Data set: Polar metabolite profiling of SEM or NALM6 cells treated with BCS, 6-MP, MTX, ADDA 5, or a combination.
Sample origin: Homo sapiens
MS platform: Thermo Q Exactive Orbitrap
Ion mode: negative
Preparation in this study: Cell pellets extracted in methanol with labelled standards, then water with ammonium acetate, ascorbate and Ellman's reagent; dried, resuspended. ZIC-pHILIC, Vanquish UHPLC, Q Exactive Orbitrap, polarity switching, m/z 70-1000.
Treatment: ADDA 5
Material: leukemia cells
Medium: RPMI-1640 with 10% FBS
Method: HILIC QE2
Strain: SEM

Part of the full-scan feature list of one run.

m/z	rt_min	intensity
307.130	6.09	4.5e5
812.923	6.10	1.8e6
394.764	6.10	9.4e5
153.990	6.10	4.8e5
308.971	6.10	2.5e5
352.015	6.12	5.2e5
373.022	6.12	4.9e5
776.963	6.12	8.7e5
394.915	6.12	5.8e5
458.903	6.12	3.6e5
271.035	6.12	2.4e5
309.993	6.12	1.9e5
813.925	6.15	8.0e5
339.083	6.15	3.3e5
307.124	6.15	3.0e5
144.032	6.15	2.7e5
291.974	6.17	2.4e5
394.758	6.17	1.3e6
261.010	6.17	5.4e5
229.083	6.17	5.1e5
410.046	6.17	3.9e5
154.982	6.17	3.1e5
353.008	6.17	3.1e5
393.038	6.17	2.6e5
230.995	6.17	2.5e5
390.037	6.20	1.8e6
395.995	6.20	5.9e5
177.042	6.20	5.4e5
170.021	6.20	5.3e5
307.009	6.22	2.3e5
425.004	6.22	2.1e5
127.005	6.22	5.1e5
242.177	6.22	3.7e5
401.058	6.22	3.1e5
364.062	6.22	2.5e5
406.992	6.22	2.0e5
407.028	6.22	1.9e5
288.975	6.22	1.6e5
395.180	6.24	7.7e5
71.014	6.24	1.7e6
106.997	6.24	8.4e5
154.059	6.24	5.6e5
199.992	6.24	4.6e5
258.094	6.24	4.6e5
123.988	6.24	3.8e5
199.019	6.24	3.2e5
201.089	6.24	2.5e5
113.993	6.24	2.5e5
124.989	6.27	1.0e6
208.987	6.27	7.3e5
364.052	6.27	7.1e5
154.016	6.27	4.5e5
273.006	6.27	4.2e5
87.996	6.27	3.9e5
139.024	6.27	3.6e5
84.332	6.27	3.3e5
73.029	6.27	3.0e5
437.049	6.27	2.5e5
275.041	6.27	2.4e5
232.993	6.27	2.2e5
76.748	6.27	2.0e5
259.010	6.27	1.5e5
87.009	6.29	1.9e6
226.997	6.29	1.5e6
365.036	6.29	9.9e5
408.047	6.29	7.2e5
115.005	6.29	6.5e5
152.986	6.29	5.6e5
234.034	6.29	4.7e5
118.016	6.29	3.5e5
154.997	6.29	3.4e5
588.992	6.29	3.4e5
306.962	6.29	3.3e5
427.055	6.29	3.1e5
584.977	6.29	2.9e5
154.005	6.29	2.7e5
226.019	6.29	2.5e5
210.984	6.29	2.4e5
306.845	6.29	2.4e5
142.016	6.29	2.4e5
321.047	6.29	2.0e5
460.899	6.29	1.9e5
284.268	6.29	1.8e5
417.951	6.29	1.4e5
345.028	6.29	1.4e5
289.037	6.29	1.3e5
383.047	6.32	1.3e6
228.994	6.32	4.8e5
213.982	6.32	4.1e5
256.237	6.32	3.1e5
146.019	6.32	2.3e5
94.030	6.32	2.0e5
365.054	6.32	1.9e5
246.985	6.32	1.3e5
605.003	6.34	2.0e5
165.042	6.34	1.4e6
192.024	6.34	9.8e5
148.035	6.34	4.4e5
395.015	6.34	2.8e5
258.977	6.34	2.2e5
139.987	6.34	1.7e5
414.088	6.34	1.6e5
761.970	6.37	7.2e5
153.993	6.37	6.6e5
84.332	6.37	4.5e5
154.997	6.37	4.0e5
538.013	6.37	3.3e5
394.916	6.37	2.3e5
427.940	6.37	2.1e5
626.954	6.37	2.1e5
196.041	6.37	2.0e5
309.993	6.37	1.6e5
289.038	6.37	1.5e5
244.007	6.37	1.5e5
233.016	6.37	1.5e5
237.125	6.37	1.3e5
147.034	6.37	1.3e5
277.018	6.39	3.9e5
100.012	6.39	3.5e5
257.871	6.39	2.6e5
394.878	6.39	1.4e5
395.181	6.41	3.3e5
814.921	6.41	5.0e5
337.013	6.41	4.4e5
394.908	6.41	2.5e5
144.031	6.41	2.2e5
141.021	6.41	1.7e5
337.021	6.41	1.3e5
537.009	6.43	1.1e6
232.008	6.44	2.0e5
167.989	6.44	1.7e5
557.019	6.44	1.4e5
246.018	6.46	7.2e5
277.018	6.46	4.3e5
172.026	6.46	2.9e5
288.917	6.46	1.9e5
233.155	6.46	1.9e5
259.046	6.46	1.8e5
407.028	6.46	1.8e5
87.045	6.46	1.6e5
86.033	6.46	1.5e5
305.052	6.46	1.3e5
84.444	6.46	1.2e5
154.997	6.49	2.5e5
491.106	6.49	2.3e5
218.029	6.49	2.3e5
275.028	6.49	2.2e5
762.970	6.49	1.9e5
152.037	6.49	1.8e5
189.005	6.49	1.7e5
139.053	6.49	1.6e5
227.202	6.49	1.3e5
395.174	6.51	5.7e5
108.005	6.51	5.2e5
151.982	6.51	4.7e5
84.333	6.51	4.1e5
152.986	6.51	2.7e5
319.003	6.51	2.7e5
156.997	6.51	1.8e5
798.944	6.51	1.7e5
122.002	6.51	1.7e5
372.026	6.51	1.7e5
156.002	6.51	1.6e5
219.176	6.51	1.6e5
777.964	6.51	1.6e5
140.037	6.51	1.6e5
154.049	6.51	1.5e5
573.032	6.51	1.5e5
394.763	6.54	3.9e5
257.995	6.54	3.2e5
203.018	6.54	2.4e5
384.050	6.54	1.9e5
153.948	6.54	1.3e5
316.040	6.56	4.8e5
258.976	6.56	1.5e5
563.007	6.58	1.3e5
154.982	6.58	3.3e5
744.988	6.58	2.3e5
395.995	6.58	1.9e5
144.032	6.58	1.6e5
116.984	6.58	1.5e5
246.024	6.61	5.9e5
261.010	6.61	4.9e5
218.024	6.61	4.5e5
166.055	6.61	3.3e5
257.995	6.61	2.3e5
219.176	6.61	1.6e5
249.010	6.61	1.5e5
460.901	6.61	1.5e5
87.009	6.63	1.3e6
781.954	6.63	2.6e5
115.042	6.63	2.0e5
108.004	6.66	4.2e5
187.023	6.68	1.0e6
395.172	6.68	3.2e5
216.031	6.68	2.0e5
154.997	6.68	1.7e5
171.030	6.68	1.4e5
275.029	6.71	2.4e5
171.140	6.71	2.1e5
782.949	6.71	2.0e5
363.017	6.71	1.4e5
137.106	6.71	1.3e5
204.013	6.73	1.9e5
212.057	6.73	1.8e5
199.992	6.73	1.4e5
170.996	6.73	1.3e5
274.894	6.73	1.3e5
294.993	6.75	1.7e5
247.011	6.76	3.3e5
129.094	6.76	1.3e5
780.951	6.78	6.7e5
122.992	6.78	4.7e5
123.010	6.78	3.4e5
274.997	6.78	3.0e5
395.178	6.78	2.4e5
153.993	6.78	1.9e5
230.067	6.78	1.8e5
188.027	6.78	1.3e5
167.989	6.78	1.3e5
205.161	6.78	1.3e5
553.004	6.80	3.3e5
101.061	6.80	1.7e5
87.009	6.83	1.1e6
143.109	6.83	3.8e5
802.933	6.83	2.1e5
189.005	6.83	1.7e5
295.885	6.85	1.3e5
748.979	6.85	2.4e5
408.060	6.85	2.2e5
275.028	6.85	1.9e5
108.005	6.88	2.4e5
75.009	6.93	5.3e5
384.975	6.93	4.0e5
87.009	6.98	1.3e6
332.063	7.00	2.1e5
394.752	7.00	1.5e5
156.014	7.00	1.3e5
681.048	7.09	1.7e5
426.938	7.10	1.9e6
350.976	7.10	1.3e6
122.992	7.10	1.1e6
586.993	7.10	9.0e5
116.073	7.10	8.9e5
273.976	7.10	8.5e5
303.975	7.10	7.8e5
275.979	7.10	7.4e5
231.990	7.10	5.6e5
261.981	7.10	5.5e5
232.974	7.10	4.7e5
394.758	7.10	4.6e5
332.063	7.10	4.4e5
98.743	7.10	4.3e5
154.964	7.10	3.7e5
395.179	7.10	3.2e5
226.019	7.10	2.9e5
398.957	7.10	2.6e5
135.987	7.10	1.6e5
352.972	7.10	1.5e5
122.087	7.12	9.2e5
254.016	7.12	2.0e5
337.042	7.14	9.2e5
307.048	7.14	2.4e5
290.069	7.14	1.4e5
213.089	7.15	7.9e5
201.026	7.15	5.8e5
261.043	7.15	1.3e5
384.961	7.15	1.3e5
335.043	7.17	3.7e5
381.049	7.17	2.1e5
637.076	7.17	1.3e5
728.993	7.17	1.7e5
363.038	7.19	1.6e6
362.042	7.19	4.2e5
291.053	7.19	2.6e5
382.965	7.20	1.2e6
285.073	7.20	2.9e5
246.030	7.20	2.8e5
223.073	7.20	1.7e5
365.171	7.20	1.7e5
579.002	7.20	1.5e5
314.108	7.20	1.5e5
287.089	7.20	1.3e5
571.061	7.20	1.3e5
332.063	7.22	3.0e5
486.089	7.22	1.4e5
159.012	7.22	1.8e6
151.053	7.22	1.7e6
146.047	7.22	1.5e6
207.052	7.22	1.2e6
247.027	7.22	1.1e6
452.041	7.22	1.0e6
120.071	7.22	8.6e5
177.042	7.22	7.8e5
235.046	7.22	7.5e5
203.021	7.22	6.7e5
150.069	7.22	6.6e5
203.038	7.22	6.5e5
169.063	7.22	6.5e5
303.084	7.22	6.5e5
137.037	7.22	5.5e5
133.042	7.22	5.4e5
152.084	7.22	5.2e5
291.036	7.22	5.1e5
271.057	7.22	4.4e5
158.015	7.22	3.9e5
505.002	7.22	3.2e5
189.041	7.22	3.2e5
134.051	7.22	3.2e5
390.049	7.22	3.1e5
122.008	7.22	3.0e5
571.016	7.22	3.0e5
353.073	7.22	2.9e5
465.070	7.22	2.8e5
258.062	7.22	2.8e5
197.058	7.22	2.6e5
202.073	7.22	2.4e5
163.053	7.22	2.4e5
288.975	7.22	2.4e5
380.056	7.22	2.3e5
171.079	7.22	2.1e5
254.079	7.22	2.1e5
108.005	7.22	2.1e5
164.060	7.22	2.1e5
413.067	7.22	2.0e5
463.085	7.22	2.0e5
432.061	7.22	2.0e5
237.062	7.22	2.0e5
386.973	7.22	1.8e5
74.025	7.22	1.8e5
100.040	7.22	1.8e5
168.985	7.22	1.7e5
351.960	7.22	1.6e5
639.074	7.22	1.6e5
154.052	7.22	1.6e5
519.082	7.22	1.6e5
185.010	7.22	1.5e5
386.074	7.22	1.4e5
484.013	7.22	1.3e5
327.084	7.22	1.3e5
348.030	7.22	1.3e5
439.046	7.24	9.2e5
333.047	7.24	8.5e5
378.988	7.24	8.3e5
269.078	7.24	4.6e5
283.094	7.24	4.3e5
359.110	7.24	4.2e5
465.100	7.24	4.2e5
229.083	7.24	3.9e5
322.997	7.24	3.7e5
513.046	7.24	3.7e5
436.046	7.24	3.5e5
557.019	7.24	3.2e5
311.052	7.24	3.0e5
407.064	7.24	2.4e5
356.110	7.24	2.2e5
300.073	7.24	2.0e5
244.008	7.24	1.9e5
329.099	7.24	1.8e5
280.069	7.24	1.7e5
423.998	7.24	1.5e5
397.089	7.24	1.4e5
253.083	7.24	1.3e5
538.078	7.24	1.3e5
142.016	7.25	2.1e6
153.021	7.25	1.9e6
241.021	7.25	1.5e6
342.095	7.25	1.4e6
135.058	7.25	1.4e6
273.073	7.25	1.4e6
385.089	7.25	1.4e6
247.046	7.25	1.2e6
291.008	7.25	1.2e6
313.104	7.25	1.2e6
217.036	7.25	1.2e6
140.000	7.25	1.1e6
287.041	7.25	1.1e6
183.078	7.25	1.1e6
83.014	7.25	1.0e6
275.041	7.25	1.0e6
150.003	7.25	1.0e6
109.042	7.25	1.0e6
256.047	7.25	9.7e5
121.042	7.25	7.8e5
155.048	7.25	7.7e5
199.026	7.25	7.1e5
125.026	7.25	7.0e5
174.042	7.25	6.5e5
197.031	7.25	6.2e5
192.052	7.25	6.2e5
201.089	7.25	6.0e5
413.084	7.25	6.0e5
116.037	7.25	6.0e5
187.026	7.25	5.6e5
124.005	7.25	5.5e5
127.005	7.25	5.0e5
277.057	7.25	4.7e5
523.132	7.25	4.7e5
139.053	7.25	4.5e5
284.041	7.25	4.0e5
